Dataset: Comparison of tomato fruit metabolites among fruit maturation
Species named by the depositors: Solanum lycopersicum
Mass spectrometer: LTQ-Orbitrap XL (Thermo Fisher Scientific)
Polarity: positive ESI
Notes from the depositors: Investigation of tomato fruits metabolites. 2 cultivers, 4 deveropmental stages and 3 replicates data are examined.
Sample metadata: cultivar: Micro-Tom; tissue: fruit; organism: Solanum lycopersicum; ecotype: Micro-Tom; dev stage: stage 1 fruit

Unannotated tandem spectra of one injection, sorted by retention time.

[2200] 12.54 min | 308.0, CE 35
(307.7,100)

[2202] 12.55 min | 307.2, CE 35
(306.8,100)

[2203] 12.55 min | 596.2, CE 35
(228.7,9),
(246.6,6),
(258.4,11),
(264.6,86),
(284.4,6),
(294.6,64),
(372.6,6),
(390.6,25),
(425.8,20),
(426.6,100)

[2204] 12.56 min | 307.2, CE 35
(100.6,10),
(234.0,16),
(266.7,17),
(278.2,12),
(279.7,9),
(289.7,44),
(290.4,60),
(291.5,100),
(292.2,62),
(299.3,26)

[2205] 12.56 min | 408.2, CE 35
(210.8,3),
(228.6,100),
(389.6,10),
(390.4,34)

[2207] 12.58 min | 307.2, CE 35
(306.9,100)

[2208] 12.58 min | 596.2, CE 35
(228.7,9),
(258.6,9),
(264.6,80),
(284.5,5),
(294.5,63),
(372.6,5),
(390.2,9),
(390.8,17),
(425.7,18),
(426.5,100)

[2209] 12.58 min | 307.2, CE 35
(138.9,9),
(265.7,9),
(269.8,4),
(272.7,4),
(279.8,7),
(280.6,5),
(289.8,12),
(290.7,12),
(291.8,100),
(302.1,17)

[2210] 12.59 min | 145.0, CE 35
(144.6,100)

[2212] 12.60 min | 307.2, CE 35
(306.8,100)

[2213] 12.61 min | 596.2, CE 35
(228.6,11),
(258.5,10),
(264.5,89),
(284.4,7),
(294.6,68),
(372.6,6),
(390.1,8),
(390.7,21),
(425.8,26),
(426.5,100)

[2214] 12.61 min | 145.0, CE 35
(134.0,100)

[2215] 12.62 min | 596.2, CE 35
(229.7,11),
(264.5,92),
(265.6,64),
(294.6,69),
(295.6,52),
(390.6,18),
(391.6,23),
(425.7,15),
(426.7,92),
(427.6,100)

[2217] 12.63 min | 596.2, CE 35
(228.7,9),
(246.6,5),
(258.7,6),
(264.6,72),
(284.4,5),
(294.5,52),
(372.7,4),
(389.9,4),
(390.7,18),
(426.3,100)

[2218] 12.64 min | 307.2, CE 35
(306.8,100)

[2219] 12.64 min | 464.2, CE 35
(152.6,73),
(258.6,6),
(282.7,2),
(283.5,4),
(284.2,27),
(294.6,100),
(312.9,3),
(314.2,9),
(444.9,4),
(446.1,18)

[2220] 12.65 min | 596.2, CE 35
(228.6,9),
(258.4,9),
(264.5,73),
(265.5,45),
(294.5,54),
(295.6,42),
(390.4,16),
(391.5,25),
(426.5,75),
(427.5,100)

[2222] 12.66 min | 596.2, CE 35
(228.6,9),
(246.6,5),
(258.5,8),
(264.6,72),
(283.9,3),
(294.6,58),
(372.6,5),
(389.9,4),
(390.6,19),
(426.3,100)

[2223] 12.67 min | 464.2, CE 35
(152.6,74),
(258.7,5),
(283.0,3),
(283.6,3),
(284.4,26),
(294.5,100),
(313.7,5),
(314.3,5),
(444.8,3),
(445.9,16)

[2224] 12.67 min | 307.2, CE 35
(306.8,100),
(307.7,31)

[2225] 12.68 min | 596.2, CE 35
(258.4,12),
(264.5,75),
(265.5,52),
(294.5,58),
(295.6,51),
(390.9,20),
(391.7,22),
(425.9,22),
(426.6,77),
(427.5,100)

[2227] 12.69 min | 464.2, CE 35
(152.6,72),
(258.6,5),
(283.6,7),
(284.4,24),
(294.5,100),
(313.6,5),
(314.4,4),
(445.0,2),
(445.9,16)

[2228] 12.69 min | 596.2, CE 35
(228.5,9),
(242.7,4),
(246.7,5),
(258.6,8),
(264.5,83),
(294.6,62),
(390.0,4),
(390.6,22),
(425.7,15),
(426.4,100)

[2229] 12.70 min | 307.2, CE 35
(306.7,100),
(307.7,42)

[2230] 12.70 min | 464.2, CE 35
(152.6,78),
(153.6,48),
(258.4,7),
(284.2,22),
(285.2,31),
(294.6,75),
(295.6,100),
(314.0,7),
(315.1,8),
(447.1,35)

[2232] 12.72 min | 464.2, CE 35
(152.6,75),
(258.6,5),
(283.4,6),
(284.4,28),
(294.6,100),
(313.9,9),
(446.0,21)

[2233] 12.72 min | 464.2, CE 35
(152.6,73),
(153.7,53),
(284.3,21),
(285.3,33),
(294.6,80),
(295.6,100),
(313.9,6),
(315.3,7),
(445.8,5),
(446.9,35)

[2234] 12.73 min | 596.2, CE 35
(228.7,10),
(246.6,6),
(258.1,5),
(258.8,5),
(264.6,82),
(294.5,70),
(390.6,24),
(425.8,23),
(426.6,100),
(596.0,7)

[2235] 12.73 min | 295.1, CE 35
(239.0,4),
(240.5,21),
(258.4,100),
(276.6,17)

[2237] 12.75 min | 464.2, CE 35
(152.6,73),
(258.5,6),
(283.6,4),
(284.4,27),
(294.5,100),
(313.5,5),
(314.2,4),
(445.9,20)

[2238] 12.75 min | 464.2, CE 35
(152.5,73),
(153.6,51),
(284.3,22),
(285.3,32),
(294.6,81),
(295.7,100),
(314.1,10),
(315.1,10),
(446.4,13),
(447.2,30)

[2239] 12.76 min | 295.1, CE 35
(238.9,3),
(240.5,27),
(257.1,4),
(258.6,100),
(276.7,14)

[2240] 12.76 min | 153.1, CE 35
(131.8,100)

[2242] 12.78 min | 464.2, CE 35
(152.6,77),
(258.4,6),
(283.5,7),
(284.4,26),
(294.6,100),
(313.2,5),
(314.2,8),
(444.9,5),
(446.0,18)

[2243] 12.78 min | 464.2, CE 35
(152.6,80),
(153.6,55),
(258.5,6),
(284.3,24),
(285.3,28),
(294.6,84),
(295.6,100),
(314.7,12),
(445.9,11),
(447.0,50)

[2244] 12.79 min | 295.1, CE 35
(162.6,12),
(240.4,27),
(258.5,100),
(276.1,3),
(276.7,13)

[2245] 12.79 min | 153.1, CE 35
(152.6,100)

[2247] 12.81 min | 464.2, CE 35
(152.6,72),
(258.5,5),
(283.0,3),
(283.6,3),
(284.3,27),
(294.6,100),
(313.9,10),
(444.7,3),
(445.4,3),
(446.1,15)

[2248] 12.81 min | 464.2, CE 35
(152.6,78),
(153.6,52),
(283.6,6),
(284.4,21),
(285.4,29),
(294.6,85),
(295.6,100),
(315.1,12),
(446.2,7),
(447.0,37)

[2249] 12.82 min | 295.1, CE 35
(162.5,11),
(239.2,3),
(240.4,25),
(258.4,100),
(276.2,3),
(276.8,18)

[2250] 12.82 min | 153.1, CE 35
(152.5,100),
(153.5,5)

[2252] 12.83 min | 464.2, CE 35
(152.6,74),
(258.7,5),
(283.6,4),
(284.3,25),
(294.6,100),
(312.9,3),
(314.1,8),
(445.0,3),
(445.9,15),
(463.8,2)

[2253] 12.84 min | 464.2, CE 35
(152.6,82),
(153.6,48),
(283.8,13),
(285.2,39),
(294.5,83),
(295.7,100),
(314.0,10),
(315.1,10),
(446.5,30),
(447.4,16)

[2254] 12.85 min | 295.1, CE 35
(239.8,13),
(240.5,21),
(257.9,14),
(258.5,100),
(276.6,21)

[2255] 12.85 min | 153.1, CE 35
(152.5,100),
(153.5,6)

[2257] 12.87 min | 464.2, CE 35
(152.7,74),
(258.6,5),
(284.2,30),
(294.6,100),
(313.7,5),
(314.4,3),
(444.7,2),
(445.9,19)

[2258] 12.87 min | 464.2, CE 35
(152.5,79),
(153.6,54),
(283.6,10),
(284.4,19),
(285.3,33),
(294.6,89),
(295.6,100),
(446.1,10),
(446.7,20),
(447.3,17)

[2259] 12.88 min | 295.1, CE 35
(238.8,2),
(239.9,7),
(240.6,19),
(258.5,100),
(276.7,23)

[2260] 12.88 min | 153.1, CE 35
(135.0,100)

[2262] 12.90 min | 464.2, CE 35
(152.6,81),
(258.6,6),
(283.5,8),
(284.4,27),
(294.0,10),
(294.7,100),
(313.2,3),
(314.0,8),
(445.2,4),
(446.0,17)

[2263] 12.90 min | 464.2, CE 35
(152.6,75),
(153.7,46),
(283.5,8),
(284.2,14),
(285.1,39),
(294.6,80),
(295.6,100),
(314.1,9),
(315.1,9),
(447.0,37)

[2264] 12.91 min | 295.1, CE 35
(158.8,3),
(162.6,26),
(239.9,22),
(240.7,29),
(248.8,6),
(252.8,2),
(258.6,100),
(266.9,4),
(276.7,59),
(277.8,5)

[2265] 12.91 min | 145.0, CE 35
(142.9,100)

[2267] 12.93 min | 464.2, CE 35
(152.6,74),
(258.6,4),
(283.3,4),
(284.4,27),
(294.6,100),
(314.2,8),
(444.7,3),
(445.4,4),
(446.1,16),
(463.8,8)

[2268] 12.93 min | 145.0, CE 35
(114.8,1),
(144.7,100)

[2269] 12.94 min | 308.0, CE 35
(234.9,1),
(244.3,1),
(248.8,1),
(267.1,1),
(272.8,1),
(279.7,1),
(286.3,1),
(298.8,1),
(302.9,1),
(307.6,100)

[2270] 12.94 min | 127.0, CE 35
(114.9,100)

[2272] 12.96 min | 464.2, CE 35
(152.7,69),
(258.5,5),
(283.3,5),
(284.2,31),
(294.7,100),
(313.9,9),
(445.9,27)

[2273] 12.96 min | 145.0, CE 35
(144.7,100)

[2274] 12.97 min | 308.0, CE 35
(138.9,12),
(141.0,17),
(227.0,28),
(234.0,16),
(248.7,100),
(254.7,11),
(262.2,20),
(281.7,26),
(298.7,34)

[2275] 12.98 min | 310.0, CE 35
(155.8,50),
(251.8,68),
(261.9,30),
(264.7,79),
(275.0,80),
(281.9,41),
(282.9,52),
(301.0,66),
(303.8,100)

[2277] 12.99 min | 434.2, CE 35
(254.7,47),
(284.6,60),
(294.7,100),
(416.4,78)

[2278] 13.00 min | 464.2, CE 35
(152.6,72),
(258.4,6),
(283.4,7),
(284.3,36),
(294.5,100),
(314.1,9),
(324.6,4),
(445.2,3),
(445.8,25),
(446.5,13)

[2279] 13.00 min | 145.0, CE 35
(144.6,100)

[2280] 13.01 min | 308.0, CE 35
(209.8,3),
(248.9,14),
(277.9,3),
(289.1,20),
(289.8,100)

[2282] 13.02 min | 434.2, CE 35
(254.6,47),
(284.7,55),
(294.6,100),
(416.3,59)

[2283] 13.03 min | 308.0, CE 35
(108.9,8),
(203.9,5),
(234.9,12),
(244.8,3),
(261.8,8),
(271.8,12),
(289.8,100),
(290.7,53),
(299.1,12)

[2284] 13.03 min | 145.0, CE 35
(144.6,100)

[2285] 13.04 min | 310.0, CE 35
(122.0,1),
(204.0,1),
(263.8,1),
(264.9,1),
(281.9,1),
(286.2,1),
(289.3,1),
(301.2,1),
(309.6,100)

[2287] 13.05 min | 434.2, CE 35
(254.7,26),
(284.6,32),
(294.6,100),
(416.5,33)

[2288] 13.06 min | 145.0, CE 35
(144.5,100),
(145.5,1)

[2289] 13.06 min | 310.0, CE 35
(133.9,4),
(233.9,14),
(236.7,4),
(276.0,5),
(279.9,9),
(286.8,13),
(291.8,100),
(292.7,32),
(307.9,6)

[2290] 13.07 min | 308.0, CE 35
(174.8,3),
(226.9,8),
(263.3,8),
(264.0,6),
(266.7,16),
(270.8,12),
(287.2,4),
(289.8,100)

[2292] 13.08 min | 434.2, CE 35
(254.6,54),
(284.6,49),
(294.6,100),
(416.4,51)

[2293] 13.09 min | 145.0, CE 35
(144.6,100)

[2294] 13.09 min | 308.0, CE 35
(140.9,4),
(234.0,7),
(234.8,8),
(262.8,11),
(263.8,4),
(265.7,10),
(271.9,11),
(279.8,9),
(289.7,100)

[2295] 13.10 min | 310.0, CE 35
(196.9,100),
(205.1,20),
(250.8,16),
(258.1,44),
(263.9,85),
(268.8,45),
(273.8,93),
(274.8,17),
(290.0,22),
(292.9,97)

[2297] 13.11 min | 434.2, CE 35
(254.7,42),
(284.6,48),
(294.5,100),
(416.3,47)

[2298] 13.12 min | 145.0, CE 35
(144.6,100)

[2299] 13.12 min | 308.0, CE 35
(175.9,18),
(217.2,32),
(254.9,9),
(272.2,36),
(272.8,13),
(279.7,16),
(290.7,100)

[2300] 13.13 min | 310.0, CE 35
(211.8,65),
(235.8,41),
(266.2,34),
(270.8,52),
(273.2,27),
(273.9,13),
(274.9,11),
(282.7,9),
(289.3,28),
(301.0,100)

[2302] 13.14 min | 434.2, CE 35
(254.6,63),
(284.7,44),
(294.5,100),
(415.9,17),
(416.6,44)

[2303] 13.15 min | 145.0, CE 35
(144.6,100)

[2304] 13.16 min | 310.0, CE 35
(264.8,67),
(281.7,100),
(301.3,18)

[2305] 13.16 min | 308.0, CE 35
(233.8,3),
(248.8,4),
(261.8,11),
(264.8,4),
(276.8,5),
(290.7,100),
(292.7,12),
(305.7,9)

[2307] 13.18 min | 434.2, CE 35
(254.5,54),
(284.5,52),
(294.6,100),
(416.5,51)

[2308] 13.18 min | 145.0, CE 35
(144.5,100),
(145.5,1)

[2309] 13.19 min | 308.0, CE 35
(233.9,1),
(235.0,1),
(249.9,1),
(254.9,1),
(271.3,1),
(287.1,1),
(289.0,1),
(289.7,1),
(307.6,100)

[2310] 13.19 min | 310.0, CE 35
(167.2,24),
(179.9,22),
(250.8,64),
(251.8,41),
(256.9,51),
(264.9,80),
(281.8,13),
(289.0,100)

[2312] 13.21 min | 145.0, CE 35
(144.5,100)

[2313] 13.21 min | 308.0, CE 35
(245.0,4),
(247.7,8),
(248.8,19),
(262.8,27),
(266.8,65),
(279.7,4),
(287.8,5),
(288.9,37),
(289.8,100),
(290.8,45)

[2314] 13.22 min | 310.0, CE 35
(237.2,24),
(252.1,46),
(257.0,66),
(282.0,45),
(289.8,50),
(305.1,10),
(307.7,100)

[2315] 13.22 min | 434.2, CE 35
(254.6,31),
(284.5,48),
(294.5,87),
(398.5,17),
(416.5,100)

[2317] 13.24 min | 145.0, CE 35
(144.7,100)

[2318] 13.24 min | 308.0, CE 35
(218.9,4),
(244.2,11),
(272.1,16),
(272.8,27),
(290.7,100)

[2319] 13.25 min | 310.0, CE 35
(161.8,27),
(239.7,97),
(251.1,25),
(251.9,66),
(265.9,27),
(267.2,100),
(273.8,72),
(274.8,63),
(289.1,56),
(289.7,27)

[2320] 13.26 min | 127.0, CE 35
(126.5,100)

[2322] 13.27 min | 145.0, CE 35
(144.5,100)

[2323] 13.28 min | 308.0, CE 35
(234.9,12),
(248.8,38),
(277.1,15),
(290.8,100),
(305.9,17)

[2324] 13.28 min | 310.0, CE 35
(224.9,4),
(235.8,3),
(247.0,12),
(265.0,17),
(265.8,5),
(274.8,27),
(288.8,12),
(289.8,8),
(291.7,100),
(301.2,26)

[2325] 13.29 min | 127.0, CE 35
(108.9,100)

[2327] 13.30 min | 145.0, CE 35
(144.7,100)

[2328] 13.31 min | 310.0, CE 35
(155.0,8),
(202.9,16),
(203.8,11),
(209.9,20),
(212.7,21),
(258.2,12),
(263.7,79),
(268.8,100),
(282.8,34),
(283.7,4)

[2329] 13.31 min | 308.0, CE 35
(209.9,3),
(234.8,7),
(245.0,10),
(262.8,28),
(266.0,6),
(271.0,5),
(272.0,30),
(272.8,42),
(289.7,100),
(302.7,17)

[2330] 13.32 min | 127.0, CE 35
(126.5,100)

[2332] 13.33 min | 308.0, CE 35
(219.9,17),
(235.0,3),
(272.0,16),
(272.7,37),
(279.8,11),
(287.3,14),
(289.7,100)

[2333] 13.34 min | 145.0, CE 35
(144.5,100)

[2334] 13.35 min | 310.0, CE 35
(180.9,12),
(225.0,27),
(257.0,57),
(264.8,56),
(266.8,9),
(268.9,13),
(281.3,21),
(283.7,30),
(289.9,14),
(301.0,100)

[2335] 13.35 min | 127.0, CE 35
(126.6,100)

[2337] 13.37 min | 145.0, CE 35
(144.7,100)

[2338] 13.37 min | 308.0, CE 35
(124.0,21),
(154.8,20),
(239.1,11),
(244.8,41),
(249.8,8),
(262.7,100),
(265.3,30),
(271.2,8),
(271.9,35),
(279.8,56)

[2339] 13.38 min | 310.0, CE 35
(197.2,5),
(197.8,19),
(210.0,4),
(263.9,28),
(268.7,57),
(274.0,45),
(281.2,9),
(292.8,100),
(300.3,3)

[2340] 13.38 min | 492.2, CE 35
(208.7,5),
(456.8,2),
(473.7,100)

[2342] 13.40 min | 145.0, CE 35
(131.8,100)

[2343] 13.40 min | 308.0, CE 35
(194.9,20),
(196.8,7),
(212.9,10),
(249.0,18),
(265.2,26),
(265.9,25),
(272.1,26),
(289.2,55),
(289.8,83),
(290.8,100)

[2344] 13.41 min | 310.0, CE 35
(211.9,10),
(250.9,17),
(252.0,26),
(264.9,22),
(278.7,7),
(281.7,8),
(292.7,100),
(300.8,39)

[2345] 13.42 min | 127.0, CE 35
(126.7,100)

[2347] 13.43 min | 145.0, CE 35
(144.6,100)
